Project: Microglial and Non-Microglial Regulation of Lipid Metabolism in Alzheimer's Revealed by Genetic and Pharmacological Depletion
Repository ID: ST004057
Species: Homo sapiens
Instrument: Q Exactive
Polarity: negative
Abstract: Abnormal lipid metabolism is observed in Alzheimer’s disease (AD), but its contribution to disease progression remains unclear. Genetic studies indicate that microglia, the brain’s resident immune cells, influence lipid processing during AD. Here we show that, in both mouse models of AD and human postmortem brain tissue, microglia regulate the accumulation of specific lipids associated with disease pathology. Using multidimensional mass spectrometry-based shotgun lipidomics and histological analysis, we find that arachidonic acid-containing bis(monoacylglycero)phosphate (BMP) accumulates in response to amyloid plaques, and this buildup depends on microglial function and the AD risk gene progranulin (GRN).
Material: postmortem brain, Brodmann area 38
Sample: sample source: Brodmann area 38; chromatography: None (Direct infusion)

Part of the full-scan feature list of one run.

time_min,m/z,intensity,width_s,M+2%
2.78,606.884,6.0e4,15,-
2.78,976.415,5.2e4,6,-
2.78,673.388,4.9e4,2,-
2.78,650.937,4.7e4,7,-
2.78,774.558,4.6e4,9,-
2.78,981.571,4.6e4,3,-
2.78,958.575,4.2e4,6,-
2.80,674.943,5.8e4,10,-
2.81,622.952,6.1e4,10,-
2.81,565.534,4.4e4,6,-
2.83,767.931,5.8e4,4,-
2.83,838.586,5.0e4,6,-
2.84,745.551,4.6e4,3,-
2.85,855.494,5.8e4,3,-
2.85,792.523,5.5e4,7,-
2.85,760.534,4.9e4,5,-
2.85,878.490,4.3e4,3,-
2.86,750.930,6.0e4,9,-
2.88,858.651,6.1e4,9,-
2.88,816.525,4.1e4,4,-
2.89,819.577,4.5e4,6,-
2.90,684.535,5.4e4,6,-
2.90,793.551,5.9e4,14,-
2.90,988.835,5.5e4,12,-
2.91,825.658,5.9e4,5,-
2.91,948.832,5.8e4,9,-
2.91,830.584,5.7e4,9,-
2.91,673.388,4.8e4,5,-
2.91,698.506,4.2e4,5,-
2.93,678.459,5.9e4,5,-
2.93,827.674,4.8e4,5,-
2.94,728.898,6.1e4,4,-
2.94,672.875,6.0e4,25,-
2.94,563.499,5.8e4,3,-
2.94,892.526,5.8e4,7,-
2.94,556.312,5.8e4,3,-
2.94,745.515,5.6e4,7,-
2.94,700.411,5.5e4,5,-
2.94,958.574,5.5e4,3,-
2.94,803.338,5.4e4,5,-
2.94,702.959,5.4e4,5,-
2.94,647.612,5.2e4,6,-
2.94,559.451,5.0e4,7,-
2.94,726.365,4.8e4,4,-
2.94,931.629,4.7e4,3,-
2.95,878.489,5.9e4,4,-
2.95,627.447,5.7e4,13,-
2.95,981.569,5.3e4,7,-
2.95,684.939,5.2e4,7,-
2.96,586.859,5.6e4,19,-
2.97,704.954,4.1e4,5,-
2.99,857.460,4.1e4,5,-
3.00,795.565,6.0e4,6,-
3.00,600.940,4.4e4,7,-
3.01,759.494,5.0e4,6,-
3.01,804.948,4.1e4,4,-
3.01,753.556,3.8e4,5,-
3.03,796.508,5.6e4,24,-
3.03,959.415,4.8e4,4,-
3.05,822.572,5.4e4,6,-
3.05,804.532,4.9e4,3,-
3.05,685.511,4.2e4,4,-
3.06,620.860,5.9e4,6,-
3.06,558.962,5.5e4,5,-
3.06,714.494,5.3e4,7,-
3.07,821.849,5.8e4,16,-
3.07,975.525,5.4e4,9,-
3.07,847.545,5.0e4,2,-
3.08,863.649,6.0e4,15,-
3.08,818.526,5.8e4,8,-
3.08,993.535,5.6e4,9,-
3.08,563.499,5.1e4,3,-
3.09,629.369,6.2e4,6,-
3.09,817.927,5.6e4,9,-
3.09,961.880,5.3e4,5,-
3.09,562.259,5.2e4,4,-
3.09,678.398,5.1e4,4,-
3.09,776.501,5.1e4,5,-
3.09,871.618,4.5e4,3,-
3.10,594.374,5.7e4,8,-
3.11,765.520,5.6e4,5,-
3.11,878.490,4.8e4,16,-
3.12,551.951,4.6e4,5,-
3.12,832.563,4.4e4,5,-
3.13,726.365,5.8e4,12,-
3.13,850.923,5.6e4,4,-
3.13,593.868,5.1e4,15,-
3.14,976.416,5.3e4,9,-
3.14,755.572,4.9e4,7,-
3.15,872.530,5.4e4,27,-
3.15,957.916,4.5e4,7,-
3.15,930.662,4.4e4,8,-
3.16,756.512,6.1e4,9,-
3.16,822.573,6.1e4,4,-
3.16,745.515,5.4e4,12,-
3.16,684.581,5.3e4,8,-
3.16,586.858,5.3e4,12,-
3.16,778.895,5.2e4,5,-
3.16,812.655,5.1e4,8,-
3.16,769.528,4.8e4,5,-
3.16,558.061,4.0e4,4,-
3.17,802.951,5.9e4,16,-
3.17,861.634,5.7e4,13,-
3.17,911.883,5.6e4,4,-
3.17,804.948,5.1e4,16,-
3.17,805.515,4.3e4,4,-
3.18,760.981,5.8e4,5,-
3.19,645.906,6.1e4,15,-
3.19,650.937,6.0e4,11,-
3.19,811.891,5.7e4,6,-
3.19,993.535,5.6e4,5,-
3.19,592.358,5.0e4,4,-
3.19,910.930,4.8e4,7,-
3.20,824.571,5.3e4,9,-
3.21,959.415,4.7e4,6,-
3.22,760.536,4.6e4,5,-
3.23,609.448,6.0e4,6,-
3.23,558.962,5.3e4,3,-
3.23,678.459,3.6e4,4,-
3.24,606.373,5.1e4,15,-
3.24,656.938,3.6e4,6,-
3.25,694.950,6.0e4,8,-
3.25,822.572,5.7e4,7,-
3.25,782.491,5.6e4,3,-
3.25,975.525,5.2e4,6,-
3.25,702.959,5.0e4,11,-
3.25,924.920,5.0e4,5,-
3.25,551.950,4.9e4,6,-
3.26,760.480,6.0e4,6,-
3.26,665.434,3.7e4,4,-
3.30,872.833,5.7e4,19,-
3.30,851.556,4.4e4,3,-
3.31,595.381,5.2e4,6,-
3.31,880.602,4.9e4,5,-
3.31,911.883,4.9e4,3,-
3.31,597.423,5.6e4,14,-
3.32,710.463,6.1e4,7,-
3.32,983.587,5.8e4,23,-
3.32,776.501,5.1e4,6,-
3.32,811.891,5.0e4,7,-
3.32,702.959,3.7e4,3,-
3.33,817.928,6.0e4,8,-
3.33,880.505,5.6e4,3,-
3.33,910.930,4.8e4,5,-
3.33,593.867,4.6e4,5,-
3.34,760.480,6.0e4,8,-
3.36,874.923,5.8e4,8,-
3.36,745.515,5.2e4,28,-
3.37,778.895,5.5e4,4,-
3.38,857.460,5.7e4,8,-
3.39,553.289,6.0e4,3,-
3.39,983.838,4.3e4,5,-
3.40,628.538,5.4e4,6,-
3.40,867.924,5.3e4,5,-
3.40,880.937,4.0e4,5,-
3.41,828.892,5.0e4,6,-
3.42,975.526,4.7e4,4,-
3.42,809.427,4.6e4,10,-
3.43,827.556,5.7e4,11,-
3.43,684.499,5.4e4,11,-
3.43,726.365,5.3e4,4,-
3.43,597.423,5.2e4,2,-
3.43,601.947,4.9e4,6,-
3.43,743.480,4.7e4,6,-
3.43,863.649,4.5e4,3,-
3.43,756.511,4.5e4,3,-
3.44,629.485,6.1e4,7,-
3.44,600.941,5.7e4,17,-
3.44,620.860,5.6e4,19,-
3.44,959.415,5.5e4,4,-
3.44,878.623,4.8e4,5,-
3.44,822.572,4.6e4,9,-
3.45,625.949,5.7e4,9,-
3.45,847.545,5.5e4,5,-
3.45,861.886,5.1e4,7,-
3.45,984.817,4.6e4,7,-
3.45,993.416,4.4e4,5,-
3.45,670.953,4.2e4,5,-
3.46,880.505,4.2e4,5,-
3.47,645.906,6.0e4,4,-
3.47,869.546,5.5e4,12,-
3.47,780.524,5.4e4,9,-
3.48,760.435,5.7e4,13,-
3.49,759.494,4.2e4,8,-
3.50,976.415,6.0e4,3,-
3.50,926.419,5.6e4,8,-
3.51,750.930,5.7e4,6,-
3.51,811.891,4.9e4,5,-
3.51,840.927,4.1e4,4,-
3.52,760.533,4.4e4,5,-
3.52,756.511,4.9e4,2,-
3.53,628.538,5.6e4,4,-
3.53,592.358,5.5e4,7,-
3.53,774.558,4.6e4,5,-
3.54,850.922,5.0e4,4,-
3.54,776.502,4.8e4,7,-
3.55,553.290,4.8e4,10,-
3.56,796.508,6.2e4,9,-
3.56,909.419,5.8e4,5,-
3.56,788.586,5.7e4,4,-
3.56,565.534,5.5e4,5,-
3.56,782.491,5.2e4,4,-
3.56,594.875,5.1e4,4,-
3.56,983.838,4.9e4,3,-
3.56,993.534,4.6e4,10,-
3.57,802.951,5.4e4,18,-
3.57,878.622,5.4e4,4,-
3.57,556.312,5.1e4,5,-
3.58,861.886,5.4e4,8,-
3.58,778.895,5.2e4,10,-
3.58,789.578,6.1e4,5,-
3.61,626.440,6.1e4,7,-
3.61,700.933,5.7e4,15,-
3.62,600.941,5.2e4,3,-
3.62,606.884,5.0e4,9,-
3.63,847.545,6.1e4,12,-
3.63,798.525,5.8e4,10,-
3.63,606.373,5.2e4,4,-
3.63,804.531,5.1e4,3,-
3.63,597.423,4.5e4,2,-
3.64,789.502,6.1e4,5,-
3.64,976.415,5.8e4,4,-
3.64,629.369,5.4e4,8,-
3.64,893.422,5.3e4,10,-
3.64,720.512,5.3e4,8,-
3.64,665.434,5.1e4,4,-
3.64,872.530,5.0e4,5,-
3.64,794.942,4.9e4,6,-
3.64,957.916,4.9e4,6,-
3.64,756.512,4.9e4,6,-
3.64,828.892,4.8e4,7,-
3.64,726.365,4.8e4,3,-
3.64,563.500,4.7e4,3,-
3.64,620.860,4.7e4,11,-
3.64,880.505,4.7e4,6,-
3.64,882.842,4.6e4,5,-
3.64,981.570,4.4e4,6,-
3.64,650.398,4.3e4,6,-
3.65,760.436,4.7e4,6,-
3.66,888.661,5.3e4,6,-
3.66,750.930,5.2e4,5,-
3.69,605.868,5.5e4,6,-
3.70,745.552,4.3e4,6,-
3.70,647.612,3.3e4,5,-
3.70,723.510,3.2e4,3,-
3.70,672.463,2.4e4,5,-
3.70,858.463,2.3e4,3,-
3.71,577.450,4.7e4,6,-
3.71,793.551,4.2e4,4,-
3.72,874.924,4.3e4,3,-
3.72,675.481,3.8e4,9,-
3.72,593.404,3.2e4,4,-
3.75,760.480,4.6e4,12,-
3.75,553.290,4.5e4,2,-
3.76,761.894,4.7e4,3,-
3.76,756.511,4.6e4,5,-
3.76,650.398,4.4e4,7,-
3.79,598.491,6.1e4,6,-
3.79,851.555,5.1e4,4,-
3.79,863.650,5.1e4,3,-
3.79,762.514,4.8e4,4,-
3.79,774.931,4.7e4,5,-
3.79,740.517,4.3e4,9,-
3.79,774.558,4.0e4,6,-
3.79,959.416,4.0e4,5,-
3.79,566.948,5.8e4,8,-
3.79,794.943,4.9e4,5,-
3.79,993.534,4.4e4,5,-
3.79,782.491,4.3e4,5,-
3.79,684.535,4.2e4,8,-
3.80,805.514,5.9e4,4,-
3.80,684.499,5.8e4,15,-
3.80,838.586,5.6e4,9,-
3.80,810.433,5.4e4,3,-
3.80,909.920,5.3e4,3,-
3.80,872.530,5.1e4,10,-
3.80,628.538,5.1e4,3,-
3.80,794.524,5.1e4,4,-
3.80,556.312,4.8e4,7,-
3.80,688.292,4.3e4,14,-
3.80,778.896,4.1e4,6,-
3.80,766.509,3.9e4,4,-
3.81,553.289,4.7e4,3,-
3.81,684.938,4.3e4,9,-
3.82,825.658,4.5e4,10,-
3.82,566.290,4.4e4,8,-
3.84,789.578,4.5e4,5,-
3.84,685.512,3.9e4,6,-
3.85,770.564,5.7e4,4,-
3.85,711.527,4.5e4,3,-
3.86,760.436,5.7e4,5,-
3.86,874.922,4.7e4,5,-
3.87,582.955,3.8e4,7,-
3.90,882.842,5.8e4,6,-
3.90,678.902,5.7e4,3,-
3.90,594.957,5.7e4,8,-
3.90,700.410,4.6e4,6,-
3.90,834.480,4.5e4,4,-
3.91,880.506,4.6e4,4,-
3.92,722.464,5.4e4,6,-
3.93,740.512,4.4e4,4,-
3.94,858.652,6.1e4,2,-
3.94,562.259,5.9e4,10,-
3.94,746.527,5.8e4,7,-
3.94,625.949,5.7e4,5,-
3.94,594.875,4.7e4,3,-
3.94,783.531,4.5e4,4,-
3.95,724.522,5.9e4,15,-
3.95,628.538,4.9e4,5,-
3.95,930.662,4.8e4,4,-
3.95,874.922,4.7e4,4,-
